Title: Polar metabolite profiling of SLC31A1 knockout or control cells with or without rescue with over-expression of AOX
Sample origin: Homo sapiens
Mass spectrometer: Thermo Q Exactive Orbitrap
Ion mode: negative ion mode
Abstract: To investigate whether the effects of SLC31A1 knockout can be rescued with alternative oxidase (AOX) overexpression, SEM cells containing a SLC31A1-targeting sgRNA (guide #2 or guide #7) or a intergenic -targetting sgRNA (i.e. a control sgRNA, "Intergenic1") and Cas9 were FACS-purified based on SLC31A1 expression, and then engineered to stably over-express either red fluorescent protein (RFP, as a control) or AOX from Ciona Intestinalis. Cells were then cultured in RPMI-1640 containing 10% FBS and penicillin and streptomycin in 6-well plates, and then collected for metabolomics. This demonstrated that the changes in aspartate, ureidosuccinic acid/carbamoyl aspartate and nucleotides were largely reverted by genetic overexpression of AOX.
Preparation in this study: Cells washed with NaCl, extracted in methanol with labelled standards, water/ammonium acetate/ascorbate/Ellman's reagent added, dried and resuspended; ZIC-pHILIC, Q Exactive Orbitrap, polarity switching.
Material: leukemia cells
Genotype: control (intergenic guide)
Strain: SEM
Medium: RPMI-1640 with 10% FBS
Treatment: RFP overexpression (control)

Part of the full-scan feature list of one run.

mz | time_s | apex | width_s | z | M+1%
122.991 | 257 | 5.6e7 | 13 | - | -
110.991 | 257 | 3.1e7 | 7 | 1 | 10
216.979 | 257 | 7.2e6 | 101 | - | -
258.094 | 257 | 5.9e6 | 6 | - | -
197.481 | 257 | 3.9e6 | 19 | - | -
259.970 | 257 | 3.4e6 | 10 | - | -
395.179 | 257 | 3.4e6 | 4 | - | -
215.988 | 257 | 2.6e6 | 37 | - | -
101.024 | 257 | 1.8e6 | 7 | - | -
277.991 | 259 | 3.1e6 | 7 | - | -
394.881 | 259 | 2.0e6 | 10 | - | -
174.984 | 259 | 2.4e7 | 77 | 2 | 22
151.981 | 259 | 8.1e6 | 114 | - | -
244.974 | 259 | 7.9e6 | 98 | - | -
301.012 | 260 | 7.1e6 | 101 | 1 | 26
398.966 | 260 | 4.8e6 | 31 | - | -
306.956 | 260 | 2.1e6 | 9 | - | -
230.990 | 260 | 3.9e7 | 104 | - | -
394.987 | 260 | 7.3e6 | 9 | - | -
261.974 | 260 | 3.3e6 | 7 | - | -
234.985 | 260 | 2.3e6 | 6 | - | -
168.046 | 260 | 2.2e6 | 21 | - | -
196.979 | 262 | 2.3e7 | 103 | - | -
200.018 | 262 | 2.2e7 | 106 | - | -
351.979 | 262 | 2.2e7 | 106 | - | -
199.010 | 262 | 1.8e7 | 105 | - | -
307.003 | 262 | 3.8e6 | 10 | - | -
205.974 | 262 | 3.7e6 | 46 | - | -
395.173 | 262 | 3.3e6 | 5 | - | -
394.749 | 262 | 2.9e6 | 6 | - | -
112.987 | 262 | 2.7e6 | 18 | - | -
138.991 | 262 | 2.6e6 | 6 | - | -
353.975 | 262 | 2.4e6 | 12 | - | -
257.938 | 262 | 2.3e6 | 25 | - | -
189.979 | 262 | 2.1e6 | 12 | - | -
150.002 | 262 | 1.9e6 | 7 | - | -
275.013 | 262 | 1.7e6 | 21 | - | -
122.991 | 263 | 6.1e7 | 9 | - | -
232.974 | 263 | 1.7e7 | 104 | - | -
198.990 | 263 | 1.0e7 | 107 | - | -
172.023 | 263 | 9.0e6 | 105 | - | -
185.969 | 263 | 5.1e6 | 117 | - | -
189.992 | 263 | 2.8e6 | 51 | - | -
307.015 | 265 | 1.6e6 | 6 | - | -
153.993 | 265 | 9.5e6 | 9 | - | -
257.869 | 265 | 5.7e6 | 6 | - | -
175.982 | 265 | 2.5e6 | 6 | - | -
178.988 | 265 | 2.1e6 | 7 | - | -
395.051 | 266 | 2.0e6 | 5 | - | -
230.982 | 266 | 8.1e6 | 12 | - | -
203.995 | 266 | 7.9e6 | 103 | - | -
394.761 | 266 | 3.2e6 | 7 | - | -
422.997 | 266 | 2.0e6 | 16 | - | -
110.991 | 268 | 3.2e7 | 10 | - | -
257.875 | 268 | 6.2e6 | 12 | - | -
175.486 | 268 | 3.5e6 | 12 | - | -
257.954 | 269 | 1.0e7 | 45 | - | -
257.994 | 269 | 1.9e7 | 31 | - | -
175.010 | 269 | 5.3e6 | 108 | - | -
174.002 | 269 | 3.2e6 | 56 | - | -
257.865 | 269 | 3.2e6 | 6 | - | -
197.977 | 269 | 2.7e6 | 6 | - | -
307.129 | 269 | 1.6e6 | 35 | - | -
170.995 | 271 | 9.1e6 | 106 | - | -
199.983 | 271 | 7.7e6 | 100 | - | -
258.096 | 271 | 5.2e6 | 5 | - | -
232.993 | 271 | 3.0e6 | 29 | - | -
395.183 | 271 | 2.9e6 | 12 | - | -
154.994 | 271 | 2.7e6 | 6 | - | -
228.008 | 271 | 1.9e6 | 15 | - | -
310.978 | 271 | 1.8e6 | 12 | - | -
257.967 | 272 | 1.9e7 | 107 | - | -
140.982 | 272 | 1.8e7 | 80 | - | -
258.000 | 272 | 7.9e6 | 19 | - | -
134.007 | 272 | 4.2e6 | 98 | - | -
259.970 | 272 | 3.6e6 | 7 | - | -
394.924 | 273 | 1.0e7 | 49 | - | -
257.959 | 273 | 9.7e6 | 82 | - | -
155.000 | 274 | 2.5e7 | 103 | - | -
123.999 | 274 | 8.7e6 | 37 | - | -
226.009 | 274 | 5.3e6 | 94 | - | -
94.996 | 274 | 4.6e6 | 15 | - | -
164.018 | 274 | 4.1e6 | 50 | - | -
261.213 | 275 | 3.2e6 | 107 | - | -
106.996 | 275 | 6.0e6 | 12 | - | -
154.003 | 275 | 2.2e6 | 7 | - | -
88.106 | 275 | 1.8e6 | 31 | - | -
147.015 | 275 | 1.6e6 | 6 | - | -
277.991 | 276 | 3.5e6 | 7 | - | -
395.914 | 276 | 1.8e6 | 13 | - | -
110.991 | 277 | 3.4e7 | 9 | - | -
397.964 | 277 | 2.9e7 | 103 | - | -
394.945 | 277 | 1.6e7 | 68 | - | -
233.982 | 277 | 1.4e7 | 101 | - | -
87.997 | 277 | 3.7e6 | 18 | - | -
201.002 | 277 | 2.7e6 | 24 | - | -
184.023 | 277 | 2.5e6 | 25 | - | -
112.987 | 277 | 2.4e6 | 28 | - | -
795.942 | 277 | 1.6e6 | 7 | - | -
139.989 | 278 | 2.8e7 | 107 | - | -
257.971 | 278 | 1.5e7 | 12 | - | -
245.982 | 278 | 8.2e6 | 95 | 1 | 13
258.000 | 278 | 6.6e6 | 10 | - | -
306.967 | 278 | 5.3e6 | 10 | - | -
395.181 | 278 | 2.7e6 | 5 | - | -
212.018 | 278 | 2.6e6 | 53 | - | -
258.004 | 279 | 7.5e6 | 43 | - | -
395.036 | 279 | 4.4e6 | 19 | - | -
306.956 | 279 | 2.2e6 | 7 | - | -
231.982 | 280 | 2.7e7 | 103 | - | -
201.992 | 280 | 7.9e6 | 97 | - | -
304.978 | 280 | 7.1e6 | 101 | - | -
352.981 | 280 | 2.8e6 | 50 | - | -
139.023 | 280 | 2.6e6 | 28 | - | -
309.985 | 281 | 7.6e6 | 91 | - | -
212.984 | 281 | 6.7e6 | 101 | - | -
123.986 | 281 | 3.6e6 | 86 | - | -
154.994 | 281 | 2.3e6 | 15 | - | -
258.010 | 282 | 1.0e7 | 18 | - | -
243.989 | 282 | 1.6e6 | 52 | - | -
110.991 | 283 | 3.1e7 | 6 | - | -
394.754 | 283 | 4.2e6 | 13 | - | -
277.995 | 284 | 5.0e6 | 45 | - | -
307.015 | 284 | 2.0e6 | 19 | - | -
197.987 | 284 | 1.3e8 | 110 | - | -
308.991 | 284 | 8.7e6 | 83 | - | -
275.973 | 284 | 5.6e6 | 88 | - | -
395.000 | 284 | 4.8e6 | 10 | - | -
305.970 | 284 | 4.7e6 | 85 | - | -
262.988 | 284 | 3.7e6 | 22 | - | -
215.988 | 284 | 2.5e6 | 16 | - | -
229.999 | 284 | 1.7e6 | 4 | - | -
352.971 | 285 | 1.4e7 | 101 | - | -
258.019 | 285 | 4.1e6 | 19 | - | -
257.937 | 285 | 2.6e6 | 22 | - | -
153.997 | 286 | 3.8e8 | 108 | - | -
169.992 | 286 | 1.2e8 | 108 | - | -
122.991 | 286 | 6.1e7 | 46 | - | -
175.486 | 286 | 2.4e6 | 7 | - | -
138.002 | 286 | 2.2e6 | 6 | - | -
235.978 | 286 | 1.8e6 | 33 | - | -
321.985 | 287 | 2.4e6 | 33 | - | -
394.740 | 287 | 1.6e6 | 6 | - | -
259.978 | 287 | 2.4e8 | 108 | - | -
231.990 | 287 | 3.0e7 | 101 | - | -
257.970 | 287 | 1.6e7 | 12 | - | -
217.987 | 287 | 7.4e6 | 83 | - | -
162.002 | 287 | 5.9e6 | 98 | - | -
87.996 | 287 | 4.3e6 | 10 | - | -
139.985 | 287 | 3.9e6 | 9 | - | -
198.002 | 287 | 3.3e6 | 103 | - | -
241.974 | 287 | 1.9e6 | 9 | - | -
286.971 | 287 | 1.5e6 | 12 | - | -
261.995 | 288 | 5.0e6 | 71 | - | -
110.991 | 289 | 3.4e7 | 6 | - | -
276.988 | 289 | 3.1e7 | 97 | - | -
260.988 | 289 | 2.7e7 | 107 | - | -
257.963 | 289 | 7.3e6 | 6 | - | -
106.996 | 289 | 5.8e6 | 7 | - | -
98.743 | 289 | 4.7e6 | 107 | - | -
278.983 | 289 | 3.7e6 | 22 | - | -
126.968 | 289 | 2.3e6 | 10 | - | -
201.002 | 289 | 2.0e6 | 9 | - | -
257.945 | 290 | 3.4e6 | 30 | - | -
303.975 | 290 | 4.9e7 | 105 | - | -
213.992 | 290 | 2.4e7 | 108 | 1 | 18
307.004 | 290 | 3.9e6 | 31 | - | -
108.003 | 290 | 2.3e6 | 25 | - | -
138.968 | 290 | 2.1e6 | 7 | - | -
394.913 | 291 | 1.1e7 | 25 | - | -
227.005 | 292 | 1.7e7 | 99 | - | -
205.987 | 292 | 1.3e7 | 105 | - | -
256.974 | 292 | 4.8e6 | 96 | - | -
184.023 | 292 | 2.4e6 | 16 | - | -
306.949 | 293 | 2.7e6 | 97 | - | -
257.982 | 293 | 2.8e9 | 106 | 1 | 14
138.986 | 293 | 3.8e8 | 100 | - | -
229.987 | 293 | 3.2e8 | 104 | - | -
152.989 | 293 | 2.1e8 | 114 | - | -
307.989 | 293 | 7.3e7 | 104 | - | -
273.977 | 293 | 5.6e7 | 106 | - | -
275.980 | 293 | 5.5e7 | 105 | - | -
260.980 | 293 | 3.3e7 | 98 | - | -
215.995 | 293 | 7.2e6 | 88 | - | -
277.975 | 293 | 6.1e6 | 89 | - | -
395.000 | 293 | 5.2e6 | 15 | - | -
353.975 | 293 | 2.0e6 | 24 | - | -
110.991 | 294 | 3.2e7 | 6 | - | -
242.982 | 294 | 1.7e7 | 101 | - | -
177.979 | 294 | 3.6e6 | 106 | - | -
395.008 | 296 | 9.9e6 | 37 | - | -
274.980 | 296 | 8.6e6 | 101 | - | -
204.979 | 296 | 6.7e6 | 98 | - | -
87.884 | 296 | 4.7e6 | 49 | - | -
259.970 | 296 | 3.7e6 | 33 | - | -
790.943 | 297 | 3.3e8 | 50 | 1 | 36
140.982 | 297 | 1.9e7 | 28 | - | -
87.885 | 297 | 1.6e7 | 49 | - | -
171.988 | 297 | 6.2e6 | 103 | - | -
138.991 | 297 | 2.7e6 | 6 | - | -
200.984 | 297 | 2.4e6 | 12 | - | -
178.987 | 297 | 2.1e6 | 22 | - | -
394.966 | 299 | 2.3e9 | 101 | 1 | 17
306.986 | 299 | 5.5e8 | 105 | - | -
260.992 | 299 | 3.4e7 | 101 | - | -
277.991 | 299 | 4.8e6 | 6 | - | -
258.019 | 299 | 3.4e6 | 13 | - | -
138.020 | 299 | 3.2e7 | 120 | - | -
261.980 | 299 | 2.4e7 | 102 | - | -
123.999 | 299 | 8.2e6 | 28 | - | -
168.984 | 299 | 5.9e6 | 116 | - | -
87.996 | 299 | 4.9e6 | 13 | - | -
398.967 | 299 | 4.5e6 | 34 | - | -
394.749 | 299 | 2.9e6 | 6 | - | -
202.987 | 299 | 2.9e6 | 74 | - | -
228.997 | 299 | 2.1e6 | 6 | - | -
398.958 | 300 | 5.7e6 | 47 | 1 | 20
350.976 | 300 | 1.5e8 | 108 | - | -
394.939 | 300 | 1.7e7 | 108 | - | -
229.959 | 300 | 5.1e6 | 18 | - | -
94.996 | 300 | 5.0e6 | 36 | - | -
175.486 | 300 | 3.0e6 | 4 | - | -
111.994 | 300 | 2.0e6 | 19 | - | -
308.981 | 302 | 5.0e7 | 100 | - | -
306.967 | 302 | 5.0e6 | 27 | - | -
124.987 | 302 | 4.6e6 | 13 | - | -
154.003 | 302 | 2.6e6 | 24 | - | -
257.937 | 302 | 2.1e6 | 15 | - | -
229.999 | 302 | 2.1e6 | 10 | - | -
258.089 | 303 | 5.1e6 | 13 | - | -
257.868 | 303 | 4.0e6 | 12 | - | -
232.986 | 303 | 4.0e6 | 43 | - | -
395.169 | 303 | 3.8e6 | 7 | - | -
258.999 | 303 | 2.4e6 | 6 | - | -
394.897 | 305 | 3.9e6 | 10 | - | -
110.991 | 305 | 3.4e7 | 18 | - | -
155.993 | 305 | 1.7e7 | 107 | 1 | 8
228.979 | 305 | 7.7e6 | 98 | - | -
171.015 | 305 | 6.3e6 | 98 | - | -
106.996 | 305 | 5.6e6 | 27 | - | -
258.095 | 305 | 3.8e6 | 21 | - | -
189.992 | 305 | 2.5e6 | 22 | - | -
215.988 | 305 | 1.9e6 | 9 | - | -
228.997 | 305 | 1.7e6 | 7 | - | -
257.970 | 306 | 1.2e7 | 13 | - | -
175.982 | 306 | 1.7e6 | 10 | - | -
154.996 | 308 | 3.6e6 | 13 | - | -
243.985 | 308 | 1.8e6 | 16 | - | -
398.966 | 309 | 3.5e6 | 16 | - | -
228.013 | 309 | 2.3e7 | 31 | 1 | 13
258.000 | 311 | 6.4e6 | 10 | - | -
363.997 | 311 | 1.7e6 | 17 | - | -
176.984 | 311 | 1.6e6 | 10 | - | -
126.968 | 312 | 1.9e6 | 36 | - | -
153.992 | 314 | 6.3e6 | 6 | - | -
198.015 | 314 | 5.1e6 | 27 | - | -
87.997 | 314 | 1.7e6 | 6 | - | -
758.972 | 315 | 6.1e6 | 15 | - | -
245.015 | 315 | 2.4e6 | 28 | - | -
275.013 | 316 | 1.4e7 | 24 | - | -
362.993 | 316 | 1.0e7 | 26 | - | -
272.002 | 317 | 6.9e6 | 18 | - | -
80.965 | 317 | 2.8e6 | 28 | - | -
269.039 | 318 | 6.4e6 | 22 | - | -
153.993 | 318 | 4.4e6 | 6 | - | -
276.016 | 318 | 1.9e6 | 17 | - | -
94.981 | 321 | 2.3e6 | 31 | - | -
257.867 | 324 | 1.6e6 | 15 | - | -
153.992 | 324 | 3.8e6 | 21 | - | -
395.174 | 332 | 1.9e6 | 17 | - | -
177.041 | 339 | 3.7e6 | 18 | - | -
395.000 | 339 | 2.6e6 | 21 | - | -
258.000 | 339 | 2.5e6 | 9 | - | -
306.967 | 341 | 1.7e6 | 9 | - | -
130.087 | 345 | 3.4e6 | 49 | - | -
129.019 | 346 | 7.2e6 | 34 | 1 | 8
111.009 | 346 | 2.6e6 | 36 | - | -
257.994 | 348 | 4.0e6 | 25 | - | -
190.036 | 348 | 1.9e6 | 30 | - | -
398.968 | 348 | 1.8e6 | 12 | - | -
112.988 | 348 | 1.7e6 | 36 | - | -
99.009 | 351 | 2.9e6 | 40 | - | -
153.993 | 351 | 2.5e6 | 7 | - | -
153.992 | 351 | 2.3e6 | 12 | - | -
191.020 | 352 | 1.9e6 | 39 | - | -
394.897 | 354 | 1.7e6 | 41 | - | -
233.031 | 354 | 3.0e6 | 24 | - | -
142.999 | 357 | 3.1e6 | 36 | - | -
257.995 | 358 | 3.3e6 | 36 | - | -
153.992 | 358 | 2.3e6 | 16 | - | -
138.002 | 360 | 3.1e6 | 76 | - | -
89.024 | 361 | 4.9e6 | 52 | - | -
428.934 | 367 | 1.9e6 | 29 | - | -
153.993 | 367 | 2.0e6 | 13 | - | -
426.938 | 369 | 1.7e7 | 34 | 1 | 17
110.991 | 369 | 5.0e6 | 7 | - | -
139.989 | 369 | 3.6e6 | 7 | - | -
257.970 | 370 | 2.2e6 | 7 | - | -
139.989 | 375 | 3.8e6 | 7 | - | -
394.760 | 378 | 1.6e6 | 13 | - | -
110.991 | 379 | 5.8e6 | 10 | - | -
139.989 | 382 | 3.6e6 | 6 | - | -
140.982 | 382 | 2.9e6 | 25 | - | -
110.991 | 384 | 4.7e6 | 14 | - | -
257.996 | 384 | 3.1e6 | 12 | - | -
151.981 | 384 | 2.5e6 | 45 | - | -
153.992 | 384 | 2.0e6 | 16 | - | -
394.752 | 384 | 1.7e6 | 9 | - | -
362.994 | 406 | 6.5e6 | 26 | 1 | 22
75.009 | 408 | 1.7e6 | 9 | - | -
758.971 | 409 | 2.3e6 | 18 | - | -
173.009 | 414 | 7.5e6 | 36 | 1 | 7
364.992 | 415 | 6.2e7 | 12 | 1 | 16
333.047 | 415 | 1.6e6 | 9 | 1 | 13
247.063 | 415 | 1.5e6 | 6 | 1 | 9
119.035 | 415 | 2.3e7 | 6 | 1 | 5
128.035 | 415 | 1.8e7 | 13 | 1 | 5
146.046 | 415 | 1.7e6 | 13 | - | -
335.063 | 415 | 1.6e6 | 16 | 1 | 14
75.009 | 417 | 1.9e7 | 7 | 1 | 2
89.024 | 417 | 1.1e7 | 9 | 1 | 3
319.048 | 417 | 2.1e6 | 8 | 1 | 11
101.024 | 417 | 1.6e6 | 16 | - | -
233.031 | 418 | 2.3e6 | 36 | 1 | 8
191.020 | 420 | 2.5e7 | 18 | 1 | 7
129.019 | 420 | 1.6e7 | 21 | 1 | 6
383.047 | 420 | 6.1e6 | 13 | 1 | 14
391.033 | 420 | 5.3e6 | 9 | 1 | 12
115.004 | 420 | 5.2e6 | 13 | 1 | 4
333.019 | 420 | 2.7e6 | 13 | 1 | 16
99.009 | 421 | 2.3e6 | 12 | - | -
75.009 | 424 | 1.7e7 | 13 | - | -
114.056 | 424 | 3.9e6 | 18 | 1 | 5
274.000 | 424 | 3.2e6 | 12 | - | -
105.019 | 426 | 8.0e6 | 4 | - | -
99.009 | 426 | 2.1e6 | 7 | - | -
303.036 | 426 | 1.7e6 | 39 | - | -
461.075 | 428 | 1.7e6 | 16 | 1 | 18
394.966 | 429 | 6.6e7 | 3 | 1 | 16
261.062 | 429 | 3.8e7 | 21 | 1 | 11
257.982 | 429 | 1.9e7 | 3 | 1 | 12
306.986 | 429 | 1.1e7 | 3 | 1 | 13
181.992 | 429 | 3.7e6 | 145 | 1 | 8
138.986 | 429 | 2.5e6 | 6 | - | -
229.987 | 429 | 1.9e6 | 3 | - | -
305.033 | 429 | 1.8e6 | 13 | 1 | 7
171.030 | 430 | 8.6e6 | 21 | 1 | 8
367.007 | 432 | 2.9e6 | 54 | - | -
105.019 | 433 | 3.2e7 | 6 | 1 | 3
94.981 | 433 | 2.7e6 | 7 | - | -
293.052 | 435 | 1.7e6 | 39 | - | -
111.009 | 435 | 1.6e6 | 48 | - | -
219.032 | 436 | 4.2e6 | 15 | 1 | 7
190.094 | 438 | 1.7e6 | 15 | - | -
147.030 | 441 | 2.5e6 | 95 | 1 | 7
257.031 | 441 | 1.9e6 | 16 | 1 | 9
130.015 | 444 | 1.9e6 | 11 | - | -
94.981 | 445 | 4.2e6 | 12 | - | -
323.063 | 451 | 3.8e6 | 25 | 1 | 12
103.004 | 453 | 2.9e6 | 6 | - | -
130.015 | 454 | 3.2e6 | 11 | - | -
190.036 | 459 | 3.9e6 | 36 | 1 | 7
130.015 | 459 | 3.8e6 | 12 | 1 | 4
131.035 | 462 | 3.2e6 | 12 | 1 | 5
88.004 | 462 | 2.6e6 | 23 | - | -
103.004 | 463 | 1.8e7 | 6 | - | -
363.038 | 463 | 1.7e6 | 15 | 1 | 17
277.038 | 463 | 1.7e6 | 15 | 1 | 10
173.009 | 466 | 7.0e6 | 36 | 1 | 7
367.070 | 468 | 2.3e6 | 8 | 1 | 12
355.052 | 468 | 1.8e6 | 26 | - | -
96.970 | 469 | 3.7e6 | 8 | - | -
335.043 | 471 | 3.6e7 | 11 | 1 | 12
334.047 | 471 | 9.1e6 | 11 | - | -
369.014 | 471 | 1.8e6 | 9 | 1 | 14
195.051 | 471 | 1.2e7 | 14 | 1 | 7
349.040 | 471 | 2.2e6 | 13 | 1 | 18
163.025 | 472 | 2.7e8 | 14 | 1 | 6
103.004 | 472 | 7.6e7 | 9 | 1 | 3
327.057 | 472 | 1.1e7 | 11 | 1 | 12
101.024 | 472 | 1.8e6 | 20 | - | -
337.059 | 474 | 5.9e6 | 8 | 1 | 10
163.018 | 474 | 1.9e6 | 9 | - | -
329.073 | 474 | 1.6e6 | 8 | 1 | 15
165.041 | 475 | 8.6e7 | 10 | 1 | 5
307.048 | 475 | 2.8e7 | 9 | 1 | 10
309.064 | 475 | 9.0e6 | 7 | 1 | 10
306.052 | 475 | 7.2e6 | 9 | - | -
339.075 | 475 | 1.8e6 | 8 | 1 | 15
341.019 | 475 | 1.5e6 | 7 | 1 | 11
279.053 | 477 | 4.1e7 | 9 | 1 | 8
308.067 | 477 | 1.8e6 | 9 | - | -
135.030 | 477 | 5.8e8 | 10 | 1 | 0
136.033 | 477 | 2.7e7 | 10 | - | -
75.009 | 477 | 5.6e6 | 10 | - | -
117.019 | 477 | 2.6e6 | 12 | - | -
299.062 | 477 | 2.2e6 | 6 | - | -
177.041 | 477 | 2.1e6 | 13 | - | -
271.067 | 477 | 1.7e6 | 7 | - | -
278.057 | 478 | 1.1e7 | 9 | - | -
